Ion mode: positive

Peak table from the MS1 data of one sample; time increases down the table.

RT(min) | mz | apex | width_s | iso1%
16.00 | 704.681 | 4.7e1 | 4 | -
16.01 | 584.495 | 1.5e2 | 13 | -
16.01 | 622.268 | 1.3e2 | 5 | -
16.01 | 633.593 | 1.0e2 | 22 | -
16.01 | 435.356 | 9.5e1 | 12 | -
16.01 | 692.687 | 5.4e1 | 4 | -
16.01 | 679.659 | 5.4e1 | 3 | -
16.01 | 619.415 | 4.0e1 | 3 | -
16.01 | 921.704 | 3.9e1 | 5 | -
16.02 | 628.557 | 1.4e2 | 5 | -
16.02 | 690.658 | 8.9e1 | 5 | -
16.02 | 499.487 | 7.2e1 | 4 | -
16.02 | 583.588 | 7.0e1 | 9 | -
16.02 | 352.298 | 5.8e1 | 16 | -
16.02 | 407.329 | 4.8e1 | 5 | -
16.02 | 642.562 | 1.4e2 | 12 | -
16.02 | 640.565 | 1.1e2 | 6 | -
16.02 | 585.487 | 1.0e2 | 12 | -
16.02 | 647.612 | 9.2e1 | 8 | -
16.02 | 528.537 | 6.4e1 | 12 | -
16.02 | 677.652 | 6.1e1 | 6 | -
16.02 | 412.379 | 5.7e1 | 17 | -
16.03 | 544.475 | 1.4e2 | 5 | -
16.03 | 545.461 | 1.2e2 | 8 | -
16.03 | 491.421 | 1.1e2 | 13 | -
16.03 | 557.456 | 1.1e2 | 12 | -
16.03 | 423.349 | 1.1e2 | 16 | -
16.03 | 670.600 | 1.1e2 | 15 | -
16.03 | 654.562 | 7.5e1 | 6 | -
16.03 | 433.341 | 6.7e1 | 18 | -
16.03 | 663.645 | 5.9e1 | 3 | -
16.03 | 293.280 | 5.9e1 | 4 | -
16.03 | 472.364 | 5.9e1 | 5 | -
16.03 | 611.610 | 5.8e1 | 5 | -
16.03 | 455.353 | 5.8e1 | 4 | -
16.03 | 428.413 | 4.9e1 | 7 | -
16.03 | 341.278 | 4.5e1 | 5 | -
16.03 | 758.580 | 3.9e1 | 6 | -
16.04 | 619.582 | 1.3e2 | 7 | -
16.04 | 464.410 | 1.1e2 | 21 | -
16.04 | 463.390 | 1.0e2 | 27 | -
16.04 | 505.432 | 9.8e1 | 4 | -
16.04 | 448.375 | 9.1e1 | 22 | -
16.04 | 182.963 | 7.2e1 | 4 | -
16.04 | 474.388 | 6.8e1 | 6 | -
16.04 | 659.617 | 6.2e1 | 4 | -
16.04 | 500.413 | 6.0e1 | 3 | -
16.04 | 217.106 | 4.9e1 | 20 | -
16.05 | 519.451 | 1.2e2 | 8 | -
16.05 | 543.435 | 9.7e1 | 3 | -
16.05 | 483.450 | 9.6e1 | 3 | -
16.05 | 408.354 | 6.5e1 | 9 | -
16.05 | 363.274 | 6.4e1 | 3 | -
16.05 | 689.651 | 4.8e1 | 8 | -
16.05 | 587.427 | 4.4e1 | 5 | -
16.06 | 453.393 | 1.0e2 | 3 | -
16.06 | 461.376 | 8.1e1 | 8 | -
16.06 | 677.642 | 7.7e1 | 14 | -
16.06 | 243.883 | 6.0e1 | 4 | -
16.06 | 533.361 | 5.5e1 | 7 | -
16.06 | 665.658 | 5.1e1 | 7 | -
16.07 | 811.478 | 1.5e2 | 4 | 63
16.07 | 702.518 | 1.2e2 | 14 | -
16.07 | 789.490 | 1.1e2 | 5 | -
16.07 | 658.608 | 1.1e2 | 28 | -
16.07 | 790.525 | 9.3e1 | 2 | -
16.07 | 609.444 | 9.1e1 | 5 | -
16.07 | 684.620 | 8.6e1 | 5 | -
16.07 | 663.633 | 7.5e1 | 9 | -
16.07 | 597.593 | 7.0e1 | 10 | -
16.07 | 700.653 | 6.8e1 | 6 | -
16.07 | 659.501 | 6.6e1 | 4 | -
16.07 | 500.504 | 6.2e1 | 14 | -
16.07 | 469.449 | 5.7e1 | 6 | -
16.07 | 486.489 | 5.4e1 | 11 | -
16.07 | 511.381 | 4.7e1 | 10 | -
16.08 | 610.604 | 1.5e2 | 13 | -
16.08 | 542.436 | 1.4e2 | 10 | -
16.08 | 529.419 | 1.4e2 | 21 | -
16.08 | 504.444 | 1.4e2 | 7 | -
16.08 | 533.471 | 1.4e2 | 5 | -
16.08 | 672.619 | 1.0e2 | 11 | -
16.08 | 437.365 | 9.0e1 | 3 | -
16.08 | 568.462 | 8.4e1 | 2 | -
16.08 | 411.354 | 8.1e1 | 24 | -
16.08 | 707.485 | 6.7e1 | 5 | -
16.08 | 627.443 | 6.3e1 | 4 | -
16.08 | 542.555 | 6.0e1 | 5 | -
16.08 | 625.633 | 5.8e1 | 5 | -
16.08 | 687.532 | 5.5e1 | 4 | -
16.08 | 624.622 | 1.5e2 | 20 | -
16.08 | 650.637 | 1.3e2 | 6 | -
16.08 | 569.568 | 1.1e2 | 25 | -
16.08 | 426.391 | 1.1e2 | 12 | -
16.08 | 502.418 | 9.5e1 | 5 | -
16.08 | 409.348 | 5.9e1 | 5 | -
16.08 | 145.956 | 4.9e1 | 4 | -
16.08 | 461.268 | 4.6e1 | 8 | -
16.09 | 630.571 | 1.5e2 | 15 | -
16.09 | 662.634 | 1.3e2 | 11 | -
16.09 | 424.366 | 1.2e2 | 4 | -
16.09 | 487.371 | 1.1e2 | 13 | -
16.09 | 541.543 | 1.1e2 | 12 | -
16.09 | 698.607 | 1.0e2 | 6 | -
16.09 | 515.416 | 7.3e1 | 7 | -
16.09 | 434.359 | 5.9e1 | 3 | -
16.09 | 691.673 | 5.1e1 | 10 | -
16.09 | 714.667 | 5.1e1 | 10 | -
16.09 | 747.551 | 4.8e1 | 3 | -
16.09 | 472.378 | 4.3e1 | 4 | -
16.10 | 581.561 | 1.4e2 | 5 | -
16.10 | 357.257 | 1.3e2 | 33 | -
16.10 | 599.503 | 9.3e1 | 7 | -
16.10 | 483.459 | 8.8e1 | 4 | -
16.10 | 668.597 | 8.7e1 | 9 | -
16.10 | 429.308 | 6.9e1 | 7 | -
16.10 | 486.384 | 6.2e1 | 6 | -
16.10 | 710.614 | 6.1e1 | 5 | -
16.10 | 639.635 | 5.5e1 | 5 | -
16.10 | 834.593 | 4.1e1 | 6 | -
16.11 | 396.330 | 1.4e2 | 6 | -
16.11 | 664.644 | 1.2e2 | 12 | -
16.11 | 647.598 | 1.2e2 | 4 | -
16.11 | 631.573 | 1.0e2 | 6 | -
16.11 | 527.418 | 1.0e2 | 21 | -
16.11 | 678.662 | 8.8e1 | 3 | -
16.11 | 513.510 | 7.8e1 | 11 | -
16.11 | 489.330 | 7.8e1 | 7 | -
16.11 | 511.390 | 5.7e1 | 6 | -
16.11 | 653.563 | 5.7e1 | 5 | -
16.11 | 611.613 | 5.6e1 | 2 | -
16.12 | 478.426 | 1.3e2 | 26 | -
16.12 | 511.485 | 1.3e2 | 10 | -
16.12 | 674.636 | 1.1e2 | 27 | -
16.12 | 491.419 | 1.0e2 | 9 | -
16.12 | 450.393 | 1.0e2 | 21 | -
16.12 | 657.561 | 9.0e1 | 4 | -
16.12 | 703.516 | 6.6e1 | 6 | -
16.12 | 186.982 | 6.3e1 | 13 | -
16.12 | 291.249 | 6.2e1 | 12 | -
16.12 | 313.235 | 6.1e1 | 3 | -
16.12 | 704.681 | 5.6e1 | 3 | -
16.12 | 419.334 | 5.4e1 | 5 | -
16.12 | 284.297 | 4.9e1 | 7 | -
16.12 | 706.693 | 4.7e1 | 6 | -
16.12 | 420.352 | 4.2e1 | 3 | -
16.12 | 322.290 | 4.2e1 | 8 | -
16.12 | 282.274 | 3.8e1 | 8 | -
16.13 | 561.497 | 1.4e2 | 14 | -
16.13 | 603.543 | 1.4e2 | 22 | -
16.13 | 366.313 | 9.3e1 | 16 | -
16.13 | 513.409 | 8.1e1 | 7 | -
16.13 | 686.638 | 8.0e1 | 10 | -
16.13 | 643.558 | 7.4e1 | 4 | -
16.13 | 644.462 | 4.4e1 | 5 | -
16.13 | 470.364 | 4.1e1 | 5 | -
16.13 | 788.600 | 3.7e1 | 4 | -
16.13 | 498.488 | 1.5e2 | 4 | 46
16.13 | 589.529 | 1.4e2 | 17 | -
16.13 | 517.435 | 9.5e1 | 22 | -
16.13 | 677.659 | 6.4e1 | 8 | -
16.13 | 810.518 | 5.5e1 | 5 | -
16.13 | 419.325 | 5.4e1 | 6 | -
16.13 | 790.556 | 5.2e1 | 5 | -
16.14 | 547.477 | 1.4e2 | 5 | -
16.14 | 621.594 | 1.1e2 | 16 | -
16.14 | 482.391 | 1.1e2 | 4 | -
16.14 | 459.343 | 1.0e2 | 27 | -
16.14 | 690.667 | 8.7e1 | 8 | -
16.14 | 718.700 | 4.3e1 | 6 | -
16.14 | 141.959 | 3.9e1 | 6 | -
16.14 | 689.664 | 3.8e1 | 4 | -
16.15 | 685.507 | 1.4e2 | 5 | 70
16.15 | 530.449 | 1.3e2 | 10 | -
16.15 | 495.457 | 1.1e2 | 9 | -
16.15 | 686.521 | 1.0e2 | 5 | -
16.15 | 503.419 | 9.6e1 | 13 | -
16.15 | 513.402 | 8.1e1 | 6 | -
16.15 | 393.307 | 5.9e1 | 6 | -
16.15 | 663.452 | 5.7e1 | 5 | -
16.15 | 610.178 | 4.5e1 | 4 | 62
16.16 | 504.441 | 1.5e2 | 16 | -
16.16 | 493.439 | 1.2e2 | 28 | -
16.16 | 423.353 | 1.1e2 | 9 | -
16.16 | 497.470 | 1.1e2 | 5 | -
16.16 | 838.545 | 9.6e1 | 5 | 72
16.16 | 461.369 | 8.8e1 | 3 | -
16.16 | 462.397 | 8.3e1 | 8 | -
16.16 | 377.296 | 7.8e1 | 5 | -
16.16 | 469.437 | 7.4e1 | 8 | -
16.16 | 434.360 | 6.1e1 | 4 | -
16.16 | 409.344 | 5.7e1 | 10 | -
16.16 | 223.990 | 5.3e1 | 9 | -
16.16 | 458.359 | 5.2e1 | 9 | -
16.16 | 485.480 | 4.7e1 | 6 | -
16.16 | 420.344 | 3.9e1 | 3 | -
16.17 | 650.634 | 1.5e2 | 18 | -
16.17 | 544.470 | 1.4e2 | 18 | -
16.17 | 617.567 | 1.0e2 | 5 | -
16.17 | 654.578 | 9.9e1 | 5 | -
